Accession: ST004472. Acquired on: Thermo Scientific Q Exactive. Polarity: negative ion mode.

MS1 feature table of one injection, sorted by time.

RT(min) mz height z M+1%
15.61 118.041 2.0e5 - -
15.62 138.020 4.5e5 - -
15.63 156.997 1.6e5 - -
15.64 105.038 7.5e5 - -
15.64 89.024 5.4e5 - -
15.65 96.938 3.1e5 - -
15.67 105.989 9.6e5 - -
15.67 117.019 1.6e5 - -
15.69 89.024 4.5e5 - -
15.71 116.972 2.4e5 - -
15.72 92.975 2.2e5 - -
15.73 251.097 1.4e5 - -
15.74 356.103 1.8e5 1 14
15.75 282.111 1.6e5 - -
15.76 96.938 1.7e5 - -
15.76 87.045 1.9e5 - -
15.77 96.939 3.0e5 - -
15.77 233.086 1.3e5 - -
15.78 97.000 3.1e5 - -
15.78 76.970 2.1e5 - -
15.80 96.939 3.1e5 - -
15.80 155.065 1.3e5 - -
15.81 293.176 7.0e5 1 19
15.82 116.972 2.1e5 - -
15.82 104.035 1.3e5 - -
15.83 96.999 3.1e5 - -
15.85 140.964 9.7e5 1 5
15.85 96.939 3.1e5 - -
15.86 122.033 1.5e5 - -
15.89 89.024 5.3e5 1 4
15.90 115.003 2.5e5 - -
15.91 134.895 1.7e5 - -
15.92 138.020 4.0e5 - -
15.93 97.000 3.2e5 - -
15.93 101.024 2.7e5 - -
15.93 278.000 1.6e5 - -
15.93 320.047 1.3e5 - -
15.93 306.076 5.0e5 - -
15.95 140.965 5.5e5 - -
15.97 92.975 2.4e5 - -
15.99 97.000 3.0e5 - -
16.01 156.997 1.4e5 - -
16.03 96.939 3.2e5 - -
16.04 116.972 1.5e5 - -
16.07 141.070 7.8e5 1 5
16.07 97.000 3.4e5 - -
16.08 140.965 4.2e5 - -
16.11 141.070 7.3e5 - -
16.11 611.144 4.9e5 - -
16.11 92.975 2.7e5 - -
16.12 96.939 2.3e5 - -
16.12 426.022 4.3e5 1 12
16.12 506.991 1.7e5 - -
16.13 612.147 1.3e5 - -
16.14 97.000 3.6e5 - -
16.14 96.938 2.0e5 - -
16.14 78.981 1.2e5 - -
16.16 140.963 6.7e5 - -
16.16 78.936 1.4e5 - -
16.16 146.046 1.3e5 - -
16.17 236.953 1.9e5 - -
16.17 116.071 8.0e5 - -
16.19 587.978 1.4e5 - -
16.19 78.982 1.4e5 - -
16.19 278.000 1.2e5 - -
16.20 141.071 6.2e5 1 4
16.20 78.981 1.7e5 - -
16.21 96.939 4.3e5 - -
16.21 96.999 4.0e5 - -
16.21 78.936 1.5e5 - -
16.22 92.975 2.8e5 - -
16.22 134.894 2.2e5 - -
16.23 101.024 3.2e5 - -
16.23 482.961 1.8e5 - -
16.24 115.003 3.4e5 - -
16.25 191.103 2.3e5 - -
16.25 92.975 3.1e5 - -
16.26 101.024 2.8e5 - -
16.26 96.940 3.5e5 - -
16.27 202.025 1.7e5 - -
16.27 87.009 2.8e5 - -
16.28 96.939 5.2e5 - -
16.29 98.024 3.8e5 - -
16.30 115.040 5.1e5 - -
16.30 203.023 2.3e5 - -
16.31 141.070 5.0e5 - -
16.31 115.003 3.3e5 - -
16.31 96.939 5.0e5 - -
16.31 168.043 2.8e5 - -
16.32 521.982 2.4e5 - -
16.32 442.016 1.4e5 - -
16.32 101.024 3.0e5 - -
16.32 191.102 2.8e5 - -
16.32 217.003 1.6e5 - -
16.35 195.051 2.5e5 - -
16.36 141.072 3.6e5 - -
16.36 87.009 3.1e5 - -
16.36 119.035 1.3e5 - -
16.37 115.003 3.1e5 - -
16.37 166.014 1.6e5 - -
